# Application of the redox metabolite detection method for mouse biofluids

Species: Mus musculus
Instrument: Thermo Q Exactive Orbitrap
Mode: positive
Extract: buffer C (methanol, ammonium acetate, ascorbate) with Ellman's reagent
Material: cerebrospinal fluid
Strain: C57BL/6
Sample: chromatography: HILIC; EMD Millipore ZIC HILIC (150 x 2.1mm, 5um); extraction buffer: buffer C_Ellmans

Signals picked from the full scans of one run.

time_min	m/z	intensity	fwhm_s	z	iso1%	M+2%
12.55	394.352	2.8e4	28	-	-	-
12.55	206.067	2.7e4	98	-	-	-
12.55	125.096	2.2e4	20	-	-	-
12.55	99.055	1.9e4	9	-	-	-
12.55	224.185	1.9e4	11	-	-	-
12.59	143.118	2.5e4	9	-	-	-
12.59	229.235	2.4e4	20	-	-	-
12.59	362.210	2.3e4	22	-	-	-
12.59	162.099	2.3e4	11	-	-	-
12.59	186.185	2.2e4	13	-	-	-
12.59	257.967	1.9e4	9	-	-	-
12.59	293.174	1.9e4	15	-	-	-
12.59	153.127	1.9e4	13	-	-	-
12.63	166.097	4.3e4	90	-	-	-
12.63	129.066	4.0e4	13	-	-	-
12.63	115.123	3.2e4	42	-	-	-
12.63	163.079	3.2e4	9	-	-	-
12.63	202.068	3.1e4	13	-	-	-
12.63	211.169	2.3e4	13	-	-	-
12.66	164.128	9.7e4	37	-	-	-
12.66	244.190	2.6e4	39	-	-	-
12.66	166.046	2.6e4	18	-	-	-
12.66	332.005	2.5e4	48	-	-	-
12.66	234.149	2.3e4	11	-	-	-
12.66	173.201	2.2e4	9	-	-	-
12.66	127.112	2.1e4	13	-	-	-
12.66	137.046	1.9e4	9	-	-	-
12.70	327.252	3.1e4	26	-	-	-
12.70	588.446	2.9e4	11	-	-	-
12.70	131.085	2.8e4	9	-	-	-
12.70	277.179	2.5e4	9	-	-	-
12.70	244.933	2.4e4	22	-	-	-
12.70	118.068	2.4e4	44	-	-	-
12.70	685.201	2.3e4	15	-	-	-
12.74	178.035	2.9e4	55	-	-	-
12.74	444.331	2.9e4	37	-	-	-
12.74	192.168	2.9e4	9	-	-	-
12.74	128.071	2.6e4	31	-	-	-
12.74	137.984	2.6e4	72	-	-	-
12.74	154.050	2.5e4	22	-	-	-
